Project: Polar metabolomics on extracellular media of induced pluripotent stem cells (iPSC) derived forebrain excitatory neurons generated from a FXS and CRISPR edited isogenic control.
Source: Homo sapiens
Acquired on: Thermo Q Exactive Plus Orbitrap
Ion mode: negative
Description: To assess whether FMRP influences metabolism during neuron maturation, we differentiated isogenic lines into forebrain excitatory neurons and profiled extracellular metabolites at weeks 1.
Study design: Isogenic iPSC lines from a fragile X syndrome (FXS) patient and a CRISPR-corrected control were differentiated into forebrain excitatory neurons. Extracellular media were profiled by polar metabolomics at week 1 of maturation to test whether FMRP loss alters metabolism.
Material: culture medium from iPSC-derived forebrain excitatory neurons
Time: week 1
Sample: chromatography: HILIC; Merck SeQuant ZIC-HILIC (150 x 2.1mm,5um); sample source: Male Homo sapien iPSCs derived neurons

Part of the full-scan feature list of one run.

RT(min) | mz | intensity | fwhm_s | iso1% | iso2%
5.38 | 146.965 | 9.7e5 | 9 | - | -
5.41 | 89.023 | 1.2e7 | 9 | - | -
5.41 | 132.056 | 1.9e6 | 6 | - | -
5.43 | 322.069 | 7.4e5 | 6 | 9 | 3
5.45 | 91.029 | 1.3e6 | 26 | - | -
5.45 | 94.979 | 1.3e6 | 60 | - | -
5.45 | 130.040 | 1.1e6 | 6 | - | -
5.45 | 148.051 | 9.7e5 | 13 | - | -
5.45 | 209.949 | 7.7e5 | 6 | - | -
5.45 | 188.092 | 3.0e5 | 19 | - | -
5.50 | 134.046 | 4.0e5 | 10 | - | -
5.57 | 94.979 | 1.3e6 | 7 | - | -
5.57 | 122.975 | 7.2e5 | 7 | - | -
5.57 | 93.033 | 5.7e5 | 9 | - | -
5.57 | 90.008 | 5.2e5 | 16 | - | -
5.57 | 80.964 | 4.3e5 | 17 | - | -
5.57 | 76.969 | 3.4e5 | 75 | - | -
5.60 | 109.039 | 1.6e6 | 17 | - | -
5.60 | 145.051 | 1.6e6 | 4 | - | -
5.60 | 83.024 | 1.1e6 | 6 | - | -
5.64 | 91.029 | 9.2e5 | 6 | - | -
5.67 | 259.074 | 7.6e5 | 21 | 13 | -
5.69 | 237.091 | 2.9e8 | 16 | 8 | 4
5.69 | 475.191 | 2.2e7 | 13 | 19 | 8
5.69 | 79.955 | 1.5e6 | 10 | - | -
5.69 | 122.975 | 1.4e6 | 8 | - | -
5.69 | 92.024 | 6.6e5 | 14 | - | -
5.71 | 238.089 | 1.5e6 | 16 | - | -
5.71 | 235.076 | 6.7e5 | 11 | - | -
5.74 | 128.034 | 7.7e6 | 17 | - | -
5.74 | 237.081 | 2.0e6 | 14 | - | -
5.74 | 130.090 | 1.8e6 | 8 | 14 | -
5.74 | 130.091 | 1.3e6 | 13 | - | -
5.74 | 76.969 | 4.1e5 | 11 | - | -
5.74 | 478.189 | 4.1e5 | 11 | - | -
5.74 | 237.111 | 3.4e5 | 14 | - | -
5.76 | 131.083 | 5.2e5 | 14 | - | -
5.76 | 237.207 | 5.1e5 | 13 | - | -
5.76 | 137.103 | 4.0e5 | 34 | - | -
5.76 | 237.053 | 3.5e5 | 6 | - | -
5.78 | 130.086 | 1.4e8 | 17 | 7 | -
5.78 | 132.056 | 1.9e6 | 8 | - | -
5.78 | 91.029 | 1.0e6 | 6 | - | -
5.78 | 148.043 | 8.3e5 | 6 | - | -
5.78 | 129.038 | 5.6e5 | 16 | - | -
5.88 | 92.024 | 9.6e5 | 7 | - | -
5.88 | 122.975 | 8.6e5 | 26 | - | -
5.88 | 93.033 | 6.9e5 | 54 | - | -
5.88 | 90.008 | 5.4e5 | 6 | - | -
5.88 | 128.071 | 3.4e5 | 13 | - | -
5.90 | 107.035 | 6.4e6 | 14 | - | -
5.90 | 132.056 | 3.3e6 | 6 | - | -
5.90 | 145.051 | 2.9e6 | 4 | 8 | -
5.90 | 109.040 | 2.6e6 | 16 | 7 | -
5.90 | 148.043 | 2.5e6 | 14 | - | -
5.90 | 131.035 | 1.7e6 | 14 | 6 | -
5.90 | 121.051 | 1.4e6 | 7 | 6 | -
5.90 | 118.040 | 1.3e6 | 13 | 7 | -
5.90 | 148.051 | 1.3e6 | 14 | 6 | -
5.90 | 134.035 | 1.1e6 | 14 | - | -
5.90 | 120.056 | 1.1e6 | 16 | - | -
5.90 | 82.029 | 1.0e6 | 16 | - | -
5.90 | 130.040 | 9.7e5 | 11 | 7 | 11
5.90 | 122.035 | 9.5e5 | 14 | - | -
5.90 | 133.051 | 9.3e5 | 14 | 10 | -
5.90 | 124.051 | 7.3e5 | 14 | - | -
5.90 | 82.040 | 6.9e5 | 14 | - | -
5.90 | 130.082 | 5.5e5 | 4 | - | -
5.90 | 144.056 | 5.2e5 | 14 | - | -
5.90 | 149.046 | 5.1e5 | 16 | - | -
5.90 | 108.019 | 4.9e5 | 16 | - | -
5.90 | 121.040 | 4.5e5 | 14 | - | -
5.90 | 95.024 | 4.4e5 | 19 | - | -
5.90 | 138.066 | 4.2e5 | 11 | - | -
5.90 | 187.062 | 4.0e5 | 14 | - | -
5.90 | 213.089 | 4.0e5 | 14 | - | -
5.90 | 161.046 | 3.8e5 | 7 | - | -
5.90 | 184.062 | 3.6e5 | 14 | - | -
5.90 | 125.035 | 3.4e5 | 11 | - | -
5.90 | 116.024 | 3.2e5 | 13 | - | -
5.90 | 225.089 | 3.1e5 | 8 | - | -
5.90 | 158.046 | 3.0e5 | 14 | - | -
5.90 | 96.055 | 2.9e5 | 14 | - | -
5.93 | 89.023 | 1.5e6 | 93 | - | -
5.95 | 203.082 | 1.3e7 | 16 | 12 | -
5.97 | 116.049 | 3.0e5 | 19 | - | -
5.98 | 497.173 | 3.0e6 | 11 | 19 | 8
5.98 | 468.129 | 1.9e6 | 4 | - | -
6.00 | 131.090 | 2.6e6 | 11 | - | -
6.00 | 92.024 | 6.3e5 | 35 | - | -
6.00 | 411.057 | 3.7e5 | 9 | 14 | -
6.00 | 516.224 | 1.3e6 | 14 | 23 | 4
6.02 | 145.051 | 1.6e6 | 7 | - | -
6.02 | 91.029 | 9.2e5 | 10 | - | -
6.03 | 463.164 | 4.8e5 | 10 | 21 | -
6.05 | 322.069 | 6.9e5 | 9 | 11 | 6
6.05 | 80.964 | 4.4e5 | 17 | - | -
6.07 | 225.064 | 2.9e5 | 17 | - | -
6.12 | 278.125 | 1.9e6 | 14 | 12 | 2
6.12 | 158.081 | 7.5e5 | 16 | 10 | -
